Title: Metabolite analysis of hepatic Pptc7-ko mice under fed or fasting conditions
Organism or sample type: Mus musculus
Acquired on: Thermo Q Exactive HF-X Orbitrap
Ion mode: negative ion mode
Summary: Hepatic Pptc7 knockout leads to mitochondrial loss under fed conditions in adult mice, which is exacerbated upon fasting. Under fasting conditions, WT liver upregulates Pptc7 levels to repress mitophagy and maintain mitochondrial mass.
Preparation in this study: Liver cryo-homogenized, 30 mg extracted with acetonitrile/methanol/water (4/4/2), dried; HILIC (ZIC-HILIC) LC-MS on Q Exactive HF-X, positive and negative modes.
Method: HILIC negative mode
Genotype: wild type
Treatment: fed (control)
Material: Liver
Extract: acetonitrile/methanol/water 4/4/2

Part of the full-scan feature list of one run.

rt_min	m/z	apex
2.26	533.186	1.6e6
2.26	115.039	1.2e6
2.26	231.019	1.1e6
2.26	157.122	1.0e6
2.26	233.978	9.6e5
2.26	145.086	9.1e5
2.26	251.078	7.9e5
2.26	127.075	7.2e5
2.26	550.769	5.8e5
2.27	84.950	4.2e6
2.27	155.946	1.7e6
2.27	126.904	7.2e5
2.27	135.065	7.1e5
2.27	452.871	6.3e5
2.27	174.954	4.6e6
2.28	573.805	1.4e6
2.28	495.827	1.1e6
2.29	94.980	3.5e6
2.29	135.970	3.4e6
2.29	146.907	3.0e6
2.29	392.905	2.7e6
2.29	129.018	2.7e6
2.29	162.982	2.5e6
2.29	392.850	2.4e6
2.29	156.943	1.2e6
2.29	374.839	9.6e5
2.29	672.765	6.1e5
2.32	174.961	1.2e6
2.33	336.909	2.0e6
2.33	516.810	1.5e6
2.33	107.035	1.4e6
2.33	594.788	1.2e6
2.33	315.872	7.1e5
2.33	215.042	6.4e5
2.33	140.009	4.8e6
2.33	254.961	3.9e6
2.33	315.927	1.9e6
2.33	396.930	1.4e6
2.33	183.015	1.3e6
2.33	148.906	1.3e6
